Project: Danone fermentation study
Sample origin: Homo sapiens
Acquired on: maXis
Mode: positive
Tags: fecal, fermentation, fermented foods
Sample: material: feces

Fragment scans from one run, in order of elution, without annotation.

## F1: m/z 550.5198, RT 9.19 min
1. 209.1127  15
2. 266.2551  25
3. 272.2542  16
4. 280.2696  23
5. 282.2780  17
6. 292.1937  31
7. 294.2792  28
8. 298.2740  47
9. 312.2883  28
10. 532.4963  15
11. 534.4823  19
12. 547.4712  15
13. 548.3987  19
14. 550.5240  100

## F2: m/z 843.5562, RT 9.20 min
1. 87.0449  11
2. 203.1296  3
3. 762.5100  3
4. 820.5560  12
5. 821.0585  7
6. 821.5618  5
7. 822.0700  2
8. 839.6021  3
9. 841.0821  23
10. 841.2346  4
11. 841.5862  29
12. 841.6571  5
13. 841.9107  8
14. 843.5587  100

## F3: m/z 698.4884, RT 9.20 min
1. 81.0325  3
2. 115.1090  4
3. 117.0891  4
4. 214.1554  4
5. 257.1850  3
6. 272.2038  4
7. 417.2237  6
8. 679.4498  4
9. 679.4899  3
10. 687.5015  4
11. 695.5446  9
12. 696.0067  11
13. 696.5264  16
14. 698.4871  100

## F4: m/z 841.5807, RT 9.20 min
1. 87.0438  84
2. 117.0923  12
3. 227.2009  25
4. 417.2487  12
5. 792.0327  17
6. 820.5500  66
7. 821.0472  31
8. 821.5547  27
9. 838.5915  14
10. 839.1037  17
11. 839.5630  15
12. 839.6154  14
13. 839.9479  12
14. 841.5804  100

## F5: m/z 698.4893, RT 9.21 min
1. 101.0695  3
2. 117.0896  3
3. 173.1561  5
4. 214.1586  4
5. 272.1995  5
6. 359.2334  3
7. 415.2075  4
8. 417.2198  3
9. 687.9988  4
10. 695.5422  4
11. 695.9683  4
12. 696.0123  9
13. 696.5131  11
14. 698.4877  100

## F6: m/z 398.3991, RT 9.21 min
1. 83.0891  7
2. 97.1005  9
3. 105.0466  5
4. 114.1344  8
5. 121.1094  8
6. 129.1135  5
7. 161.1343  9
8. 169.1596  5
9. 187.1476  7
10. 190.0481  5
11. 338.3532  6
12. 380.3944  9
13. 396.4274  11
14. 398.4035  100

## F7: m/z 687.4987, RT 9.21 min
1. 101.0947  20
2. 115.1117  100
3. 117.0897  34
4. 173.1547  97
5. 175.1328  18
6. 185.1348  33
7. 214.1574  53
8. 231.1935  32
9. 243.1755  68
10. 272.2000  43
11. 401.2242  27
12. 685.4390  33
13. 685.5024  72
14. 687.5034  31

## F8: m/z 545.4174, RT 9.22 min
1. 171.0845  5
2. 233.1154  44
3. 234.1153  7
4. 250.2498  8
5. 251.2592  7
6. 261.1511  8
7. 262.1525  5
8. 282.2776  5
9. 524.5051  18
10. 525.4980  5
11. 542.5215  15
12. 543.3967  11
13. 543.4429  5
14. 545.4144  100

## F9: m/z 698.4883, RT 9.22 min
1. 81.0303  3
2. 115.1126  6
3. 117.0908  3
4. 173.1523  5
5. 214.1566  5
6. 231.1950  3
7. 243.1777  3
8. 417.2263  3
9. 695.5409  7
10. 695.5942  4
11. 696.0093  15
12. 696.5120  11
13. 696.6149  3
14. 698.4894  100

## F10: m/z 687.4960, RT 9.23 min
1. 81.0312  45
2. 87.0430  20
3. 115.1111  52
4. 117.0897  39
5. 173.1556  100
6. 185.1337  38
7. 214.1562  58
8. 243.1768  44
9. 272.6967  24
10. 401.2281  37
11. 429.2830  13
12. 684.5099  14
13. 685.5142  36
14. 687.4999  33

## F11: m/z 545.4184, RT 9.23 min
1. 139.0762  7
2. 233.1165  50
3. 234.1226  8
4. 250.2574  10
5. 251.2612  13
6. 261.1425  6
7. 266.2415  7
8. 337.0995  8
9. 524.5063  8
10. 525.4932  7
11. 526.5129  6
12. 542.5151  9
13. 543.4288  9
14. 545.4126  100

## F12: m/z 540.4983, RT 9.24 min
1. 195.1352  8
2. 238.2532  23
3. 250.2551  100
4. 251.2560  7
5. 264.2705  8
6. 268.2652  10
7. 282.2799  30
8. 283.2843  10
9. 492.4700  9
10. 504.4836  24
11. 522.4889  70
12. 523.4924  26
13. 537.5405  10
14. 538.5501  11

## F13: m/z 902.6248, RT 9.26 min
1. 87.0448  4
2. 117.0960  5
3. 175.1322  6
4. 176.1374  3
5. 563.3738  3
6. 737.5124  3
7. 815.0276  3
8. 898.6838  3
9. 899.2863  6
10. 899.5868  6
11. 899.6454  11
12. 900.1469  14
13. 900.6375  22
14. 902.6262  100

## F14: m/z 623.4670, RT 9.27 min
1. 149.0977  10
2. 167.1099  8
3. 211.0948  24
4. 233.1733  8
5. 244.2368  10
6. 293.1736  7
7. 603.5540  7
8. 620.3647  12
9. 620.4336  12
10. 620.5240  23
11. 621.3575  13
12. 621.4388  30
13. 621.5417  14
14. 623.4684  100

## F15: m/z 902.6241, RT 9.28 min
1. 87.0452  2
2. 117.0911  2
3. 175.1339  3
4. 313.1985  2
5. 505.3355  2
6. 563.3730  2
7. 737.5038  2
8. 898.6807  3
9. 899.1398  2
10. 899.6461  7
11. 900.1473  18
12. 900.6512  21
13. 901.0817  2
14. 902.6266  100

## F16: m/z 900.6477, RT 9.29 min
1. 87.0433  9
2. 117.0924  17
3. 175.1322  9
4. 233.1786  9
5. 331.2183  9
6. 447.2979  13
7. 621.4180  11
8. 735.4813  11
9. 896.6367  15
10. 897.6204  13
11. 897.6646  12
12. 898.6604  17
13. 899.1254  11
14. 900.6506  100

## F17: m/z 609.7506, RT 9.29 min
1. 81.0357  7
2. 117.0932  14
3. 183.1041  7
4. 186.1252  10
5. 273.1884  10
6. 305.8719  5
7. 309.1724  6
8. 412.3765  5
9. 423.3686  5
10. 429.2813  5
11. 607.4205  10
12. 607.4576  6
13. 607.5140  15
14. 609.7475  100

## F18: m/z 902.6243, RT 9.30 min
1. 87.0446  2
2. 117.0907  5
3. 175.1355  3
4. 233.1734  3
5. 505.3467  3
6. 898.6914  2
7. 899.1592  3
8. 899.6116  6
9. 899.6722  6
10. 900.1434  15
11. 900.2452  2
12. 900.5299  2
13. 900.6515  26
14. 902.6243  100

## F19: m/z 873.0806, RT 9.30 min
1. 87.0437  22
2. 533.2533  34
3. 534.2624  10
4. 592.2689  18
5. 593.2744  45
6. 594.2786  16
7. 692.6591  10
8. 710.6721  25
9. 711.6666  14
10. 870.1010  27
11. 870.5998  37
12. 871.1026  17
13. 871.5765  70
14. 873.0828  100

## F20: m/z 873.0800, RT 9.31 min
1. 87.0441  13
2. 533.2556  14
3. 534.2568  9
4. 592.2740  10
5. 593.2741  29
6. 594.2755  11
7. 692.6563  8
8. 710.6673  29
9. 711.6724  15
10. 870.0990  36
11. 870.5974  33
12. 871.0997  19
13. 871.5745  73
14. 873.0816  100

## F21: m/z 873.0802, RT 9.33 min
1. 87.0448  16
2. 460.2254  7
3. 533.2537  23
4. 534.2589  9
5. 592.2657  9
6. 593.2773  26
7. 594.2762  12
8. 710.6672  12
9. 850.0705  7
10. 870.1008  31
11. 870.6076  28
12. 871.1073  19
13. 871.5748  52
14. 873.0775  100

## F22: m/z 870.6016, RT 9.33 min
1. 87.0441  52
2. 203.1292  21
3. 459.2150  16
4. 533.2527  51
5. 534.2589  38
6. 592.2690  29
7. 593.2726  100
8. 594.2841  26
9. 710.6670  47
10. 849.5775  40
11. 850.0773  26
12. 867.6309  15
13. 868.1231  23
14. 870.6033  83

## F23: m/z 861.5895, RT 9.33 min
1. 81.0290  11
2. 87.0436  100
3. 115.0775  7
4. 117.0909  21
5. 166.1294  9
6. 175.1365  10
7. 200.1209  12
8. 203.1299  28
9. 229.1425  22
10. 233.1720  9
11. 258.1611  9
12. 662.6005  9
13. 680.6163  9
14. 859.6066  10

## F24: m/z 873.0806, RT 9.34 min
1. 87.0438  12
2. 533.2541  19
3. 592.2706  9
4. 593.2768  27
5. 594.2776  8
6. 710.6652  8
7. 849.5759  10
8. 850.0774  10
9. 850.5848  7
10. 870.0989  22
11. 870.5983  24
12. 871.1025  14
13. 871.5764  47
14. 873.0771  100

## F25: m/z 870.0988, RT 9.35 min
1. 87.0434  67
2. 459.2164  17
3. 533.2527  66
4. 534.2562  23
5. 592.2673  31
6. 593.2733  100
7. 594.2773  33
8. 692.6517  19
9. 710.6591  37
10. 849.5773  32
11. 850.0781  31
12. 850.5830  16
13. 867.6212  22
14. 870.1019  81

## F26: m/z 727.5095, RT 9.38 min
1. 87.0458  11
2. 115.1129  4
3. 175.1332  4
4. 185.1382  4
5. 264.2704  6
6. 685.4406  6
7. 723.5700  15
8. 724.4529  4
9. 724.5798  29
10. 724.6570  6
11. 724.8217  6
12. 725.0289  16
13. 725.5760  21
14. 727.5097  100

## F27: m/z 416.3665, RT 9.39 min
1. 101.0595  1
2. 122.0724  3
3. 123.0809  3
4. 138.0667  1
5. 150.0680  10
6. 151.0759  33
7. 152.0802  6
8. 177.0914  4
9. 191.1074  13
10. 192.1062  2
11. 205.1239  2
12. 373.3099  1
13. 401.3294  1
14. 416.3659  100

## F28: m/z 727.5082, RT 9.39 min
1. 87.0445  7
2. 115.1131  5
3. 173.1534  5
4. 272.7037  5
5. 273.2107  3
6. 301.2271  4
7. 685.4320  4
8. 723.5845  13
9. 724.5012  4
10. 724.5800  21
11. 725.0205  20
12. 725.5356  13
13. 726.0024  4
14. 727.5085  100

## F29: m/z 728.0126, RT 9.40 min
1. 87.0418  5
2. 101.0768  3
3. 115.1113  6
4. 173.1514  4
5. 214.1608  6
6. 243.1819  4
7. 301.2206  3
8. 685.4338  4
9. 724.5743  16
10. 725.0272  11
11. 725.5355  21
12. 726.0393  9
13. 726.4842  4
14. 728.0100  100

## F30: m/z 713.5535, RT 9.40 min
1. 81.0316  4
2. 115.1125  8
3. 117.0894  6
4. 173.1551  10
5. 185.1372  7
6. 186.1250  3
7. 214.1559  10
8. 227.2015  3
9. 243.1752  5
10. 301.2195  3
11. 710.6110  3
12. 710.6581  6
13. 711.5615  4
14. 713.5532  100
